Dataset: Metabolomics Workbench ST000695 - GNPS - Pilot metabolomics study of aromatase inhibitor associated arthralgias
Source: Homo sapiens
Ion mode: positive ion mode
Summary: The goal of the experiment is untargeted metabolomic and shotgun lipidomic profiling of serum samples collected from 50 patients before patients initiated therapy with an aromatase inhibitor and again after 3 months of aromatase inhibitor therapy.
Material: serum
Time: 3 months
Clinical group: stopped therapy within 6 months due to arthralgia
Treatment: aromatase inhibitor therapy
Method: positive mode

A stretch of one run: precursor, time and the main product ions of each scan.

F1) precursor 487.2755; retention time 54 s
59.0622 191
119.0844 14
195.0342 6
470.2162 37
485.7406 62
487.2799 999

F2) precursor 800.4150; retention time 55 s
119.0853 90
135.0819 27
281.1385 76
313.1184 118
369.1825 599
386.2120 283
415.2102 999
432.2363 311
800.4072 108

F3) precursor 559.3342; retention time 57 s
59.0624 65
119.0872 10
133.0836 9
134.0844 10
177.1110 15
195.0406 9
231.0462 13
365.1309 132
415.2064 18
416.2639 13
429.3076 14
453.1626 41
499.1935 17
499.2080 20
503.1628 30
541.3935 15
542.3993 90
557.6437 16
559.3386 999

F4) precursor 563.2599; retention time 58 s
59.0628 331
116.9700 82
195.0359 999
459.1715 231
459.1903 36
521.1511 58
527.0804 92
527.1024 97
540.3137 59

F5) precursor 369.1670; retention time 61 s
83.0468 65
133.0678 242
145.0958 29
155.0887 89
158.0745 239
173.0956 999
201.1237 34
219.0999 474
260.0763 115
278.0873 277
313.1209 435
332.8769 130

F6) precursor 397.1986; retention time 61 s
91.0563 45
102.0664 30
107.0834 52
119.0860 999
133.0650 108
135.0797 113
149.0200 61
159.1147 37
199.1192 25
207.0998 89
217.1254 33
256.9649 38
261.1061 29
263.1294 297
316.9718 42
337.0587 32
337.1870 54
337.2057 97
379.3106 23
379.3340 34
380.3255 23
397.2039 732

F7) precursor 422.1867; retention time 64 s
175.0144 99
231.0755 57
293.0327 218
349.0949 831
405.1597 999
422.1899 331

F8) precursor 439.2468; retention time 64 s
59.0585 53
83.0511 79
111.0465 84
119.0860 999
133.0644 245
151.0753 77
214.9526 77
214.9588 31
223.1698 62
261.1110 630
263.1407 56
305.1721 146
353.2443 98
386.3221 130
397.2044 42
421.3465 64
422.3291 21

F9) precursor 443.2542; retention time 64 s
59.0623 205
59.0867 12
100.1053 10
111.0446 11
119.0853 106
120.0880 36
135.0790 6
160.1215 10
207.1034 6
217.1224 15
230.2458 8
263.1289 111
264.1288 120
339.0138 9
357.0176 29
389.3343 20
398.2061 239
443.2572 999

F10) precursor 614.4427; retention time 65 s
230.2470 999
281.2495 26
299.2632 32
316.2861 82
337.2743 68
371.2453 36
555.1635 196
579.3484 111
597.1836 68
597.2354 180

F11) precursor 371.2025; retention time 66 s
59.0619 370
59.0728 177
145.1051 158
157.0983 41
175.0144 369
185.1285 223
195.0378 138
268.2522 108
268.2674 507
315.1374 525
371.2003 999

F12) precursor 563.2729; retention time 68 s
59.0616 47
59.0719 23
116.9637 12
195.0364 197
369.1934 22
466.3810 8
503.2463 17
518.3153 9
527.8956 9
563.2694 999

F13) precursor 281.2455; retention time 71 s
57.0712 61
58.0772 80
69.0729 45
95.0895 137
98.9757 101
100.9753 54
109.0991 78
122.0256 60
123.0359 76
133.0605 52
147.1176 73
149.0247 676
150.0260 999
151.0279 905
158.0545 45
158.9962 147
161.0014 106
207.0850 65
235.2419 55
245.2288 98
263.2374 223
281.2495 296

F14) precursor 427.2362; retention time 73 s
57.0728 26
59.0632 733
119.0903 38
214.9552 68
232.9950 53
265.1573 38
367.2040 200
427.2377 999

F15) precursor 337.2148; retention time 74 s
59.0636 999
133.0645 273
187.1102 28
216.9491 30
277.0246 34
279.0843 138
337.2155 914

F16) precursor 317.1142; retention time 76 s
98.9765 77
110.1175 48
136.9303 18
178.9569 41
196.9101 86
246.2253 24
254.2578 25
256.9680 296
264.2307 25
274.9698 102
279.1830 26
281.2562 52
282.2569 78
300.2558 240
317.1182 999

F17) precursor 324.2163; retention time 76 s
59.0520 77
115.0745 27
149.0213 417
149.0340 137
279.0934 125
279.1608 992
307.2123 44
324.2139 999

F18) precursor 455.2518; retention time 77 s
59.0623 999
119.0810 33
119.0899 161
419.3484 82

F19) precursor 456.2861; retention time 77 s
59.0622 125
59.0738 36
60.0654 34
98.0967 62
156.1408 266
251.1919 20
344.9344 12
398.3246 50
439.3510 13
447.8253 13
456.2848 999

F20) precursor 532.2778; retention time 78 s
86.1024 24
104.1042 56
133.0849 16
262.1792 7
403.2209 37
473.2023 347
514.3790 21
515.3725 31
532.2783 999

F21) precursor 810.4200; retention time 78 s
207.0996 20
263.1244 45
397.2012 661
414.2263 49
557.1780 50
616.1774 999
616.9962 40
807.5785 34
810.4279 34

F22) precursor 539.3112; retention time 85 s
104.1064 81
184.0679 36
319.1870 48
455.1747 79
478.9859 15
502.3266 60
504.4091 60
509.7698 136
520.3305 31
539.3174 999

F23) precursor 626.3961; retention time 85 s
104.1104 52
113.0941 31
184.0722 122
195.0354 64
196.0384 40
463.1971 36
550.3206 132
564.2242 30
566.4977 40
568.3386 999
568.4476 40
591.4749 30
626.3958 230

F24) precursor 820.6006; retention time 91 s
89.0607 7
133.0865 17
177.1118 14
221.1369 6
265.1620 6
309.1855 5
459.2486 6
483.2452 30
518.3228 36
520.3404 6
542.3198 261
635.3818 115
803.5711 15
820.5955 999

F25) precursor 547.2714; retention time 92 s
59.0629 86
119.0854 44
125.0008 32
133.0940 52
166.0671 24
177.1113 35
184.0730 999
185.0765 166
195.0383 59
210.1219 20
248.2151 24
291.2260 69
292.2342 90
317.1796 20
318.1878 61
336.2603 69
426.9996 44
427.0206 26
487.0352 25
529.3491 290
530.3752 328
547.2771 607

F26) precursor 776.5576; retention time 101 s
104.1091 344
133.0865 954
177.1107 479
184.0751 183
394.7569 67
478.3282 222
503.3020 227
518.2899 231
518.3210 999
520.3386 77
591.3562 547
716.2387 181
716.2632 271
743.2759 184
759.5629 186

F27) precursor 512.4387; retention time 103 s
89.0603 121
133.0852 207
177.1111 96
221.1383 30
239.1479 25
283.1732 30
327.2008 999
495.3876 175

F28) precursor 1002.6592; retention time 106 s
104.1055 9
184.0733 14
478.3304 6
478.3513 7
496.3396 138
496.3875 6
510.3474 15
518.3237 34
534.2919 24
748.2899 6
754.9967 10
757.4093 6
910.5308 17
991.6610 158
999.4797 6
999.6120 9
1002.6594 999

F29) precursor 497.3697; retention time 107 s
86.0979 44
104.1080 234
105.1111 63
124.9995 68
184.0736 999
185.0765 288
314.2770 60
420.2596 25
479.3326 478
495.7553 38

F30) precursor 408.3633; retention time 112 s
133.0841 30
149.0248 24
184.0696 44
195.0344 46
195.1212 81
195.1309 44
279.1582 44
281.1621 16
363.2949 37
363.3155 44
391.2889 84
391.3349 174
408.3659 999

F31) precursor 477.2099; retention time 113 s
117.0101 51
147.0226 20
159.0199 31
165.0306 191
183.0421 257
229.0028 621
271.0531 23
379.1072 183
417.1526 42
435.1692 999
477.2164 727

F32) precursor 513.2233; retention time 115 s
133.0896 26
146.8739 28
184.0747 45
185.0753 25
195.0345 84
232.9837 104
250.9875 73
251.0024 12
269.0114 14
319.1957 145
327.2005 68
328.2079 27
337.2031 29
393.1868 14
393.2847 14
457.1497 608
477.4043 27
478.4008 19
496.4055 79
513.2200 999

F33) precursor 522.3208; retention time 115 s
86.0977 42
104.1081 260
125.0003 47
184.0738 999
258.1101 30
339.2897 56
445.2686 24
504.3456 429
520.6848 35

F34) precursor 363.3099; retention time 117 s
57.0747 26
59.0599 27
89.0704 49
195.1268 408
251.0434 82
303.2203 999
303.2409 90
305.1997 30
313.1967 123
321.2227 93
321.2389 93
345.2242 64
363.3058 747

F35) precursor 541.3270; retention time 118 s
59.0680 22
104.1066 153
163.1145 61
184.0738 65
219.1743 181
281.2516 64
321.2123 86
393.1615 143
481.2014 42
496.3493 86
504.2790 151
504.3482 75
505.4355 32
523.4440 66
539.6122 45
541.3311 999

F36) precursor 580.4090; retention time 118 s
184.0722 111
504.3423 51
522.3542 999
580.4059 121

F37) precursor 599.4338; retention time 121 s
319.1950 999
337.2060 235
526.2913 22
599.4346 660

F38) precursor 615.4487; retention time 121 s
89.0611 151
133.0861 309
134.0905 67
177.1123 167
178.1162 53
221.1382 56
327.1993 33
371.2274 46
372.2314 35
415.2538 824
416.2573 999
598.4609 182

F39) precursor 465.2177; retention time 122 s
119.0860 68
145.1013 34
167.0661 68
175.0163 32
195.0344 51
197.0749 101
213.0527 49
220.1233 327
222.1457 33
223.1425 48
223.1564 62
235.1477 999
236.1520 51
237.1632 330
259.0103 75
281.1094 173
299.1213 65
313.1348 113
331.1453 661
387.1904 36
433.1577 33
465.2179 256

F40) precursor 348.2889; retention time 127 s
91.0509 314
93.0706 424
173.1565 144
235.1457 674
239.2342 680
330.9993 200
331.2677 999

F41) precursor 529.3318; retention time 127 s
86.0949 14
89.0607 20
91.0725 11
104.1086 56
133.0833 63
134.0896 46
162.9435 29
203.0478 16
327.1961 51
327.2752 27
327.2931 14
328.2033 68
329.2077 137
330.2000 41
330.2249 17
336.6502 14
357.1751 29
473.1189 25
490.7925 42
492.3395 67
512.4305 34
529.3259 999

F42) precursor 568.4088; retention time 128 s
184.0725 108
492.3425 56
510.3542 999
568.4061 110

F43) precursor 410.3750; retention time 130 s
57.0705 9
59.0626 377
71.0895 9
87.0452 13
113.1312 11
115.0772 25
121.0258 9
149.0231 323
167.0335 40
195.0399 17
203.1332 10
279.1565 36
352.3196 30
374.3225 10
375.2520 23
393.2258 112
410.3747 999

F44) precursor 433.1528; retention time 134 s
57.0719 11
147.0213 46
147.1167 31
159.0792 23
165.0305 15
175.0160 10
197.1354 11
213.1672 13
215.1450 60
223.0509 114
241.0602 15
243.1716 21
244.9990 44
271.2064 85
279.1156 99
281.1342 10
321.0289 222
335.1791 135
377.0930 472
416.1926 10
416.2126 15
433.1547 999

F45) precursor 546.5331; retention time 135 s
86.0997 30
104.1079 126
116.9719 52
146.9825 109
184.0744 205
195.0359 726
223.0515 36
341.3036 557
449.3829 85
486.2895 160
487.2782 999
528.3681 166
529.2479 363
529.2745 59
529.3856 55

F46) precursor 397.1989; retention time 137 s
119.0868 590
133.0648 64
149.0229 51
172.9903 69
173.0953 43
196.1251 47
198.1349 48
201.0183 64
263.1267 96
295.1940 166
296.2003 455
314.1788 40
314.2047 171
315.1631 220
333.1614 72
355.2218 69
356.1906 80
356.2179 194
374.2253 65
380.2092 85
380.3363 106
397.2012 999

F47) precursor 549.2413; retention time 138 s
119.0857 295
120.0888 105
133.0644 48
263.1273 66
264.1312 54
307.1165 21
308.1220 21
397.2007 38
398.2045 85
412.1823 46
489.2256 22
531.2739 63
532.2766 999

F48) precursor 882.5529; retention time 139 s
177.1077 21
195.1210 311
377.3234 472
394.3539 999
532.2791 125
533.2654 89
533.2953 45
548.2871 28
548.2970 46
549.2984 55
550.3071 37
554.2682 28
626.2731 39

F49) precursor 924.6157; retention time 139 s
195.1229 359
377.3258 669
394.3193 23
394.3531 999
397.1979 23
531.2766 26
531.2890 65
651.4086 29
865.6146 78
907.4120 34

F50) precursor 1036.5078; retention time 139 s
119.0850 22
263.1284 25
397.2045 50
411.1839 36
489.2165 22
531.2725 999
547.2731 42
548.2975 385
1036.5046 263

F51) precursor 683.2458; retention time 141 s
104.1108 12
116.9692 21
195.0353 347
232.9803 35
324.9029 55
342.9210 65
427.0144 479
445.0195 193
546.3408 19
554.8359 43
623.3320 15
623.3549 32
623.4330 10
683.2479 999

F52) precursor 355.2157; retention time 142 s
295.1935 999
313.2052 358
331.2148 40
355.2148 78

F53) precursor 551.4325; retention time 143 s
119.0862 161
120.0888 93
133.0635 25
237.1611 25
237.1738 30
238.1719 31
253.1507 24
279.1206 30
294.9987 31
295.1943 999
313.2042 436
331.2291 33
400.2069 43
414.1882 28
431.1081 24
489.2000 26
491.2302 73
534.2849 751
551.4335 907

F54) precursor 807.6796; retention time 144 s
184.0706 49
293.0143 41
295.1938 450
313.2031 289
331.2231 33
431.1030 21
489.2260 111
490.2238 134
491.2342 197
509.2411 55
549.2371 28
551.4348 999
569.1369 58
569.2295 43
569.4318 89
569.4703 72
649.4076 77
687.4294 48
747.4689 215
807.6676 739

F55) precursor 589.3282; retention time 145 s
59.0628 105
529.1689 7
587.4288 7
587.4882 6
589.3277 999

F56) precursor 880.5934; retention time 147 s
119.0866 63
133.0856 29
151.0986 93
263.1214 57
333.2940 106
350.3267 344
397.2027 69
505.9978 26
531.2733 999
548.2933 355
598.3013 65
820.5682 113
844.5695 79
845.5619 44
880.5856 94

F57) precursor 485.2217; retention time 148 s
131.1655 11
217.0152 41
223.0491 124
271.2002 30
279.1133 123
305.2319 150
321.2094 190
323.2585 207
365.2524 53
373.1054 18
383.2628 54
429.1559 375
485.2229 999

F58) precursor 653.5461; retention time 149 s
59.0629 72
123.0869 9
184.0739 21
186.0745 9
371.1568 27
371.2336 16
459.2468 22
580.2249 41
636.2928 166
653.5439 999

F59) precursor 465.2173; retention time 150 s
131.0887 22
208.1206 75
209.1270 38
220.1277 554
223.1443 195
225.0595 59
235.1466 999
236.1578 40
237.1604 315
251.1449 83
281.1034 120
281.1235 44
299.1165 214
330.0887 71
331.1486 994
405.2068 52
405.3134 26
430.3657 27
448.1162 55
465.2208 436

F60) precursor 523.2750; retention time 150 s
59.0615 69
59.0676 14
184.0693 197
184.0776 36
185.0802 25
211.0950 26
235.1568 55
331.1422 33
347.2973 50
403.2149 145
463.2256 58
481.2280 30
523.2706 999
